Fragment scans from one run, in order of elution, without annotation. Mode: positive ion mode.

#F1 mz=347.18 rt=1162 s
164.9236 34
173.1528 24
220.0380 28
233.1200 44
245.2663 24
255.2071 38
259.1130 23
265.0638 39
269.2663 25
271.0094 38
273.1407 28
283.0734 84
287.1060 78
293.0561 34
301.1396 133
302.1866 31
303.1823 43
311.0906 145
319.1926 68
328.1423 158
329.0979 999
330.0471 49

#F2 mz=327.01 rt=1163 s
98.9222 29
174.9532 186
199.1129 30
225.0740 20
239.1698 24
249.1312 28
250.8737 999
263.0819 21
267.1392 59
270.2532 48
271.0587 30
281.1639 70
283.0895 35
284.2004 22
285.1333 32
291.1359 52
295.2280 22
299.1893 50
308.2033 86
309.1313 364

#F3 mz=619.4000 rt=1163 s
365.1472 41
412.8716 44
461.7076 53
473.3904 52
474.1605 59
499.1910 63
509.5434 48
530.9664 45
538.2501 64
541.1702 47
557.3384 84
561.2275 67
563.3860 79
564.6133 80
573.2154 40
575.0486 67
583.0154 116
584.1520 43
587.0393 75
591.3476 69
600.9968 999
602.1833 183

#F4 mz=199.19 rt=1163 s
80.9119 90
81.8972 102
82.9727 138
84.0079 149
97.0963 100
97.9842 112
108.0376 68
110.9724 113
112.0714 65
115.1103 79
121.0706 87
128.1237 77
140.0606 92
153.0128 108
157.1037 267
157.8372 112
163.1743 103
167.1021 109
171.1513 299
181.0482 999
182.1253 206
184.0497 84

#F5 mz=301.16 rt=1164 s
113.0065 68
145.0137 31
164.1686 38
173.1799 40
200.9247 51
203.1279 31
212.9876 32
223.0473 28
227.0414 60
229.1509 45
237.0382 46
239.0461 50
241.0982 120
243.1343 39
247.1805 29
255.1446 174
257.0825 79
259.1665 72
265.2103 146
269.1776 60
273.1979 100
283.0623 999

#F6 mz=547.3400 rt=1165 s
333.0757 60
373.3236 54
383.0193 42
387.4517 49
400.9219 90
419.3829 180
429.3733 119
449.4188 44
467.1716 56
483.3707 96
487.2778 322
494.1984 42
501.1341 177
502.3348 56
503.3125 130
511.1755 416
511.8401 59
519.3575 51
520.1116 48
528.0862 93
529.1174 999
530.2097 110

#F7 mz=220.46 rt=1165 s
150.1304 97
160.1946 51
161.0598 110
161.9618 150
164.0231 77
173.9844 146
175.0513 133
176.0687 116
177.1275 249
178.0673 190
179.0444 203
184.0819 53
184.9110 67
188.1197 96
190.0694 52
191.9946 163
192.9722 293
202.1248 999
202.9814 640
204.1603 282
205.0595 120
206.2410 77

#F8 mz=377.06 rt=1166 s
145.0783 40
185.1790 32
189.0362 30
203.1523 22
213.0133 22
231.0365 133
232.0505 50
249.1125 29
313.1064 36
317.2456 39
331.1843 92
332.1665 26
333.1508 26
341.2069 59
345.1488 35
358.1932 111
358.9959 999

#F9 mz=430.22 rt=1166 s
191.9550 38
219.8779 48
221.9918 57
276.0334 44
293.2458 52
294.2083 90
302.2288 60
330.3236 47
356.2082 57
366.9991 51
370.1884 72
376.1607 55
384.1535 131
385.0361 59
386.1312 38
387.1525 61
393.3184 37
394.1593 233
395.1830 40
411.1825 283
412.2162 999
412.9770 53

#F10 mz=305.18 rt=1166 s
163.0019 29
180.9926 38
187.1362 35
204.9830 23
207.1062 28
215.1445 29
225.1767 22
231.1681 42
241.1889 39
245.2408 90
249.1628 22
259.1323 205
261.0598 42
263.2234 60
269.1236 118
270.2890 23
273.1751 33
275.2738 22
277.0361 63
286.2144 38
287.1048 999
288.2487 29

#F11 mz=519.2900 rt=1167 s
213.1137 37
263.0277 54
319.0877 42
336.2808 144
375.3226 34
385.2107 41
391.2174 141
392.1491 40
440.9400 40
454.9789 109
457.3267 107
459.1939 104
465.1750 109
473.1581 183
474.2642 148
475.2246 94
483.2145 262
487.3441 47
500.2053 36
501.1378 999
501.9609 135
503.0855 45

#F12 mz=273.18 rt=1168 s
132.9932 156
145.0140 24
147.1036 27
167.1271 81
171.1952 48
173.1646 54
185.2338 29
187.1276 28
189.1661 26
197.0051 46
199.0965 60
201.0040 24
211.0060 64
213.1023 85
215.2322 48
217.1723 83
227.2217 187
231.1328 101
237.1236 76
245.2363 172
255.0560 999
256.1149 57

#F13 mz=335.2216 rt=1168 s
207.0910 28
221.0248 35
247.1895 22
261.1833 24
263.2502 21
271.1786 57
273.1647 44
275.0727 90
276.9480 25
279.2273 33
281.0294 35
289.1818 128
291.0797 67
299.1466 232
303.0740 29
305.1006 30
307.2139 59
317.0353 999
318.0913 37

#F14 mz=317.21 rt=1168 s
160.9785 37
173.0848 40
175.0737 45
177.1693 27
179.0524 25
189.0576 65
201.2363 26
217.1577 25
225.1738 42
243.2343 64
253.1804 65
255.2433 50
256.9871 51
259.2253 49
271.1642 232
275.2203 77
281.1475 143
285.2228 31
287.2643 35
289.1558 79
299.1083 999
300.1265 34

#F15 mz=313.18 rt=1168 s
159.0654 36
165.0574 84
185.1747 65
195.2126 46
213.1557 88
214.8458 65
225.2677 60
229.1509 373
231.2039 86
241.0674 49
243.1600 34
249.2844 47
253.0478 113
256.9820 73
267.0072 268
267.9599 58
269.2357 43
271.2135 74
277.1383 99
281.0783 37
285.1426 142
295.1333 999

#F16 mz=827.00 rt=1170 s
311.1406 138
525.2431 177
535.5674 241
537.2219 192
606.5718 308
634.8294 216
699.2543 497
736.2803 127
739.0496 195
745.0106 170
754.6993 331
763.3783 394
765.1460 518
779.7432 141
780.7552 320
783.4800 463
790.5327 147
798.5997 284
807.9684 999
808.4703 746
809.3736 845
818.2126 307

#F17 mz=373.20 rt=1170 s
229.1945 30
245.2103 80
246.1985 52
257.2077 39
299.1360 40
301.1696 39
309.2003 99
310.9178 46
313.2744 102
319.1689 55
325.2424 47
327.0937 271
328.2802 84
329.3363 79
331.1932 72
337.2047 166
341.0822 45
345.1406 67
354.1227 163
355.0916 999
356.1369 139
356.9395 35

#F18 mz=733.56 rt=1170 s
235.1169 104
354.6607 77
422.2664 79
455.3940 82
493.3941 73
505.3677 98
557.4023 188
561.1675 122
588.4281 78
605.3300 338
631.5012 170
661.9158 111
671.6379 91
675.3627 163
687.5852 115
689.0804 85
697.2018 413
698.1874 79
701.0001 78
711.2838 71
715.2740 999
716.1279 216

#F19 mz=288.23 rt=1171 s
88.0361 87
116.9856 999
131.0452 497
173.0752 883
175.2048 61
184.2146 56
190.1333 35
204.1194 54
214.2054 81
226.2004 35
227.1397 38
230.0832 45
232.0264 44
237.9512 37
242.2118 105
244.1370 40
246.0406 39
252.1082 65
260.2416 71
270.1794 641
271.1444 150
288.2291 583

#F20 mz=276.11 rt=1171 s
121.1125 47
134.0613 35
163.0801 31
174.8550 31
189.1248 52
191.0696 50
198.0925 69
214.1557 76
216.1514 118
218.0045 33
219.9596 71
229.2272 31
230.2563 198
233.1655 77
234.0894 53
244.1370 55
246.0546 35
248.2445 83
257.2432 71
258.1480 999
259.1088 96
261.1656 29

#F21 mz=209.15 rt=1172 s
94.9884 55
123.1566 81
125.0654 122
134.8889 139
139.0559 42
148.1903 71
149.1037 173
150.1330 72
151.0885 171
153.1347 457
163.1071 212
164.1104 45
165.1917 135
166.0357 42
167.0266 217
168.0119 51
173.2101 93
179.1145 56
180.9662 338
191.0420 999
191.9485 112
194.0800 671

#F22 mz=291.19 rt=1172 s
177.0642 41
179.1335 27
185.0763 30
189.1589 36
191.1127 38
217.1286 41
219.1861 27
227.2153 36
229.1924 40
231.0654 111
233.1655 37
235.0270 39
245.1834 167
246.0406 27
247.0789 60
249.2792 72
255.0869 85
259.2551 45
263.0623 94
273.1198 999
274.1391 36
276.0674 28

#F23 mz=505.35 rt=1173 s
337.0726 76
359.1608 30
377.2903 83
378.3496 35
405.1052 38
423.2503 53
425.2345 30
435.1397 23
442.9732 42
445.1713 43
451.2285 57
452.3822 40
459.0789 158
459.7455 24
460.2657 35
461.2976 51
467.2820 48
469.1381 525
473.1379 36
474.4005 21
487.1780 999
488.1357 46

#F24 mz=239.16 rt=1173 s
123.0483 32
133.0851 66
136.9796 106
147.0520 229
150.9554 36
153.1132 41
161.1627 33
163.0191 30
165.0133 519
169.1505 41
175.1138 146
177.0859 32
179.0372 86
181.0895 34
183.0714 100
193.1245 311
195.0522 88
197.0067 128
203.1408 140
211.0730 158
221.0244 999
239.1640 258

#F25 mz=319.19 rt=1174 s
146.9881 26
205.0793 32
213.2331 28
227.0751 37
231.1041 27
232.9958 25
237.2170 32
241.1905 26
245.1378 61
255.1660 122
257.1494 70
259.1505 51
261.3164 31
265.1595 24
273.1318 222
275.2554 39
283.0863 245
286.9658 30
291.1692 39
300.2424 25
301.1355 999
302.1121 51

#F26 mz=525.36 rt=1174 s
203.0934 33
245.1178 32
271.3272 33
327.1972 65
379.1497 33
396.8994 60
417.2307 28
451.1234 55
461.1801 40
463.2961 50
465.0029 47
467.2886 33
471.0622 60
479.1913 38
481.4081 90
482.2793 51
483.8316 65
489.0921 245
489.9666 36
507.0998 999
507.9047 42
508.4634 61

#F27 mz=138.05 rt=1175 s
68.9028 92
81.0746 117
95.9163 999
107.9522 38
109.9983 261
120.0221 427
121.1128 41
122.8800 60
138.0486 691

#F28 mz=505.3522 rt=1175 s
262.2592 27
296.3317 27
320.2294 28
379.1227 27
401.0661 35
409.8371 35
419.2891 28
432.1243 41
442.8365 73
443.4302 60
452.1758 73
453.2723 29
460.2390 65
461.0766 346
462.3750 39
463.3078 62
470.2164 411
471.0458 139
474.2644 37
488.0298 999
489.1201 431
498.1595 27

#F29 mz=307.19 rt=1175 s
179.1671 70
186.9981 20
193.1238 40
219.2351 101
232.8436 41
236.2237 21
239.2244 23
243.2283 30
245.1919 34
247.0217 77
249.0792 28
251.0318 25
261.0979 175
262.1112 33
263.1799 54
271.0187 109
275.2990 24
279.1567 41
288.1096 33
289.1499 999
290.1495 48

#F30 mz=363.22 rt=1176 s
217.1739 69
235.0938 47
236.0504 49
249.2325 33
251.1253 28
263.2189 104
281.1858 94
283.2448 27
301.0881 57
303.0627 122
307.3829 48
309.1772 42
317.0428 165
319.2724 47
321.1357 38
327.0591 156
331.2914 29
333.1401 41
335.2066 33
344.2834 78
345.1067 999
346.0365 91

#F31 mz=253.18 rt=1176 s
107.0425 21
122.9589 57
124.9349 26
137.1469 27
175.1235 40
178.9642 31
183.0853 47
191.1747 71
193.0672 67
197.1299 37
203.1465 22
207.0322 186
207.9290 24
209.0217 79
211.0348 96
217.0346 185
221.1008 29
225.0100 119
235.0805 999
236.0072 69
238.1927 35

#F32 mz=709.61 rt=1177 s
315.3806 173
323.3936 81
365.4407 107
379.0352 88
395.2822 82
433.2236 120
477.6983 81
545.1850 143
555.2378 98
581.4484 128
582.2047 98
593.2877 104
604.9907 83
648.2235 91
649.7208 83
665.2238 415
669.5069 106
673.2283 343
677.1176 124
691.0335 999
691.5893 258
692.2916 292

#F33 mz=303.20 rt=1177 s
157.0185 25
177.1456 32
187.1474 25
189.2421 44
213.2130 26
214.9990 37
219.0562 39
221.1784 26
229.1986 54
233.2442 43
239.2322 29
243.2364 145
245.2555 41
246.1555 23
247.2384 72
257.2231 194
259.2182 50
261.1666 74
267.2153 62
275.1629 58
285.1486 999
286.1342 48

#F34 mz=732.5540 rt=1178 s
291.0042 143
320.1679 105
424.4005 127
450.8958 63
477.3928 153
480.0935 121
488.1352 93
504.8667 75
528.3062 59
569.2244 74
570.9299 61
605.0587 212
617.2664 78
628.2803 63
669.3854 148
670.1703 57
686.4764 93
696.2191 165
697.1853 246
700.3893 99
714.1669 999
715.0535 254

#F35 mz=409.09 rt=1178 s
149.1247 27
163.2094 46
165.1062 21
169.1689 45
175.0876 29
176.0526 28
177.0897 126
188.9638 24
203.1565 72
204.0312 27
231.0976 100
232.0966 25
249.2558 21
263.2461 24
281.2065 999
349.2355 39
363.1267 77
365.0995 36
373.1785 74
377.1681 37
390.1468 132
391.0264 343

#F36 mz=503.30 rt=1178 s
305.0802 90
357.1685 47
365.2132 44
375.2115 171
376.2289 60
397.3216 49
415.3465 35
421.4704 42
439.1174 49
440.0236 42
445.1709 81
449.1938 53
455.0620 33
456.0108 42
457.0617 117
458.0687 58
459.3254 84
467.1166 222
467.8837 35
484.4286 56
485.0417 999
486.0775 71

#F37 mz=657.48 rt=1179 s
232.9784 25
348.9449 22
429.9302 24
493.2126 23
510.9643 22
529.2695 999
530.1750 158
595.5529 23
611.2537 37
612.1463 54
621.1497 81
639.0383 288
640.4147 42

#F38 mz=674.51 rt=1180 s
233.0215 102
432.4962 60
449.3119 39
528.3729 55
540.2620 43
546.3328 123
547.3317 360
549.1379 40
611.0615 123
613.1906 67
617.0287 127
618.3462 34
620.9059 62
629.2383 59
630.2021 144
631.0761 66
638.1544 111
639.2875 65
656.1281 314
656.9518 999
657.7006 50
664.9882 53

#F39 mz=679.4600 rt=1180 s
389.3666 95
443.2482 117
505.5094 92
551.3016 195
552.1618 182
563.4680 99
589.3154 110
603.5577 111
607.4171 102
615.8124 85
617.1238 179
621.5057 122
622.5398 74
633.0022 81
635.1494 109
635.6924 164
643.1666 323
644.4828 92
651.0836 91
660.1970 129
661.2069 999
662.4725 108

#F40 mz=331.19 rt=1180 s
176.9491 28
217.0578 28
233.1863 26
243.1674 28
251.1249 25
253.1286 89
255.0836 38
257.2406 24
267.1102 28
269.1848 26
271.0986 80
275.2325 25
277.0611 23
285.1958 176
287.2438 36
289.1198 41
294.7857 25
295.3057 119
299.0940 41
303.2561 59
313.0923 999
314.2545 61

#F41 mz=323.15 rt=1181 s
171.2207 21
179.0875 33
195.1131 70
209.1066 30
245.2627 32
251.0623 999
251.9855 22
259.1825 48
261.1108 27
263.0633 84
266.9465 27
277.1523 166
279.2700 37
281.1532 32
287.0942 133
291.1979 101
295.1160 65
305.0986 705
306.1449 49
308.2038 32

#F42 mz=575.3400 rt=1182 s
336.9324 31
363.2811 25
369.2068 84
387.2829 155
411.1143 46
415.1609 71
429.1765 29
442.0863 23
447.1516 125
501.1635 30
511.4114 30
527.0016 23
529.2419 64
531.2286 44
533.6301 27
538.1527 30
538.7313 57
539.2758 342
556.2064 39
557.0731 999
557.6797 54
558.1917 58

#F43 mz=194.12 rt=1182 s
134.9773 26
151.9657 24
165.9956 999
175.9488 54
176.9704 26
178.9962 189

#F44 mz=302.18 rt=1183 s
169.0208 39
186.0456 148
199.1792 21
215.0267 159
227.2498 22
231.1744 22
231.9926 999
242.0660 27
243.0385 28
246.1389 21
255.0693 29
256.0199 532
258.1360 48
259.3144 26
260.1969 42
274.2077 45
283.1542 125
284.0738 739
285.1548 47

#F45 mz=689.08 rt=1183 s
406.7207 112
486.5778 78
494.3445 75
542.5244 111
543.3405 102
560.4471 362
561.3962 510
608.1533 96
608.8569 171
613.9847 74
617.4618 73
625.0158 119
626.2227 153
634.0591 101
642.2460 89
643.2988 226
645.1906 143
648.7548 79
652.2410 138
653.2454 364
670.3141 437
671.0745 999

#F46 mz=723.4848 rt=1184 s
267.2244 105
315.3694 137
502.9966 125
595.3943 120
607.4460 110
631.7608 93
641.6819 135
642.9317 122
659.1874 126
660.4673 120
662.4155 89
663.4328 127
665.6798 118
669.2523 224
677.1940 122
679.4641 107
680.2382 94
687.1180 388
688.0485 89
691.3641 133
705.2106 999
705.9641 381

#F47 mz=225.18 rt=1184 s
96.9199 51
108.9765 156
110.9170 95
123.0069 200
136.9639 214
139.1339 45
149.0734 63
151.0553 67
153.0985 62
163.0826 48
165.0511 89
169.1765 99
179.1958 125
180.1847 50
181.0887 79
183.1820 137
183.9440 71
189.1360 305
193.2164 44
197.1800 56
207.0366 999
207.9404 45

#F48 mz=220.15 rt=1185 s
82.9928 43
88.9565 37
93.1145 72
95.0528 53
100.0035 48
106.9838 167
111.0953 116
114.0333 67
121.1024 95
124.9856 63
149.0592 999
167.0039 791
174.0576 56
176.1355 42
176.9130 55
178.0781 62
184.0877 851
192.0859 85
202.0200 463
203.1350 244
203.9355 47
205.1913 45

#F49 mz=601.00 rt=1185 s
233.1939 59
372.1626 78
454.3592 64
455.0209 499
456.3659 62
457.1241 62
473.1188 223
474.0092 83
519.0883 149
519.6190 79
537.0272 169
539.3362 66
555.2473 115
557.2471 111
558.9609 63
564.0347 204
564.5857 82
565.1139 292
578.2505 117
582.1605 662
583.0756 999
584.1659 151

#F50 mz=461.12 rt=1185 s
175.0152 123
201.2231 53
213.2568 56
237.1908 73
255.1741 149
269.0104 62
273.2427 86
297.1012 101
298.2348 51
315.3319 137
333.0982 141
383.3472 69
397.1715 106
399.1958 58
401.1482 57
415.1373 255
416.1604 58
417.1270 58
424.0800 72
425.1581 286
442.1306 370
443.1391 999

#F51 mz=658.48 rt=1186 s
233.1013 154
426.2717 174
434.1377 146
457.3891 145
471.4302 120
513.3907 125
530.1741 259
531.4005 431
542.1545 140
594.9452 300
596.4854 107
605.6836 109
613.1509 277
614.5283 325
622.0317 195
622.6938 168
623.3546 312
626.9739 159
631.1711 123
640.1631 922
640.9964 999
642.1277 396

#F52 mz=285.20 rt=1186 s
149.0708 26
159.1142 33
171.1888 26
175.1721 40
185.1470 43
189.2167 25
201.0657 31
211.1970 46
213.1269 26
221.1764 35
225.0713 76
226.1137 33
227.1831 67
239.1210 142
241.0215 58
243.2519 70
249.0995 126
253.0381 31
257.2109 40
267.1024 999
268.0667 58
270.2414 31

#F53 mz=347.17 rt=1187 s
161.0766 40
209.1301 36
215.2553 32
219.1043 67
247.1112 47
251.0427 31
258.9876 298
265.1431 31
272.8902 218
283.2414 73
285.3131 54
287.2572 47
301.0794 230
302.1721 53
303.0535 60
305.0413 52
311.0608 157
315.1789 45
319.2709 56
328.3020 107
329.0950 999
330.3110 41

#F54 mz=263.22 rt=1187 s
133.0667 231
151.0210 999
175.2233 26
178.8825 26
189.1927 25
201.1492 113
203.0845 93
205.0606 33
217.1225 56
219.0405 48
221.0743 58
227.0930 32
231.0491 39
233.1057 36
235.1547 52
245.0588 573
246.0257 32
248.1889 30

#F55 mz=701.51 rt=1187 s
398.0364 41
407.2785 168
443.9811 89
514.7839 86
551.3401 42
555.2321 41
557.3189 93
563.3076 43
573.2645 157
577.0880 208
581.4968 41
604.2408 60
607.0776 84
611.5930 42
635.3077 43
637.8438 49
657.1021 102
658.4576 126
665.6517 57
671.3372 51
683.0971 999
683.8253 76

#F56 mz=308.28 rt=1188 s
169.2074 49
176.9539 34
178.1410 32
191.2320 33
194.9499 101
220.1485 110
221.0812 33
221.9973 46
235.9885 48
248.3018 89
249.2833 51
250.1307 45
262.1302 110
263.1068 999
264.2489 86
265.2378 57
266.1155 55
272.3088 125
276.1429 32
280.0249 112
290.1527 863
291.1645 271

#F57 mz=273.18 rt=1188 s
133.0710 57
135.0529 46
159.1072 55
171.0729 64
184.9973 61
189.0514 46
191.2015 36
195.1479 45
199.0670 74
205.2228 34
209.1103 48
213.1634 175
214.1774 76
215.1546 157
217.0639 68
227.1393 205
229.1970 58
231.0261 111
237.2215 87
245.2357 75
255.1598 999
258.0046 49

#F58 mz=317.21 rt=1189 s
189.0300 42
200.9648 31
203.1455 32
215.1067 53
239.1559 24
243.1191 42
246.9588 36
253.0204 31
257.2647 64
271.1871 221
273.1824 40
275.2380 43
281.2010 101
284.9954 56
287.1015 20
289.1751 71
299.1038 999

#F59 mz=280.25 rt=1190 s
168.1000 34
192.2216 20
210.1823 40
220.2566 29
221.0637 23
234.0251 143
235.2015 70
235.9924 31
238.1219 97
239.1746 41
252.0801 61
262.1673 704
263.1052 999

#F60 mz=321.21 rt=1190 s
175.0106 25
193.1048 32
205.1231 23
207.2448 26
208.9695 21
233.0900 23
237.1950 29
247.1844 46
257.1930 43
259.1492 32
261.2157 35
263.3200 26
265.2929 24
267.1958 27
275.2278 150
277.1576 53
285.1867 194
289.0391 28
290.8212 22
293.0301 59
303.0523 999
304.0091 48

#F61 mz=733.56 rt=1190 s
345.0937 156
366.9918 93
423.3096 82
433.1571 60
518.3836 85
534.5554 129
541.3740 124
605.4739 229
635.2156 94
655.1360 62
657.2906 86
662.1472 61
673.3116 89
688.3807 144
689.0427 123
695.2097 121
697.2885 341
698.0286 99
701.2151 160
712.0125 66
715.0381 999
716.0693 352

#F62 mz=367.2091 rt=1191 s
239.1632 73
243.0972 24
277.0468 31
279.2538 36
285.2151 55
303.1278 81
305.2213 33
307.0851 76
311.2070 26
313.1130 52
317.3165 31
320.3155 36
321.1434 147
322.1704 81
323.2244 56
325.3273 57
331.1362 149
335.1353 24
337.2283 25
339.3137 70
349.0960 999
350.0234 102

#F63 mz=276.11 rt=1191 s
93.9372 43
137.9164 44
162.1908 87
185.9380 49
198.9872 86
202.0657 56
204.1110 43
206.0280 69
214.1093 60
216.0988 79
217.1980 69
217.9912 59
230.0051 273
231.2161 56
234.1026 141
239.0345 52
244.2889 51
248.0782 196
257.2403 75
258.1050 999
259.0865 48
261.2498 67

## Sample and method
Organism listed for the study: Coral reef sea water
MS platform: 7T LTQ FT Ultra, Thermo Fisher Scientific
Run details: setting: near-shore hard bottom reef; material: seawater dissolved organic matter extract; method: reverse phase LC, positive ESI, FT-ICR; treatment: off reef seawater
Dataset: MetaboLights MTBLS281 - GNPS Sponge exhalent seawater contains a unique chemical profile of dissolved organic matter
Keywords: Coral reef sea water
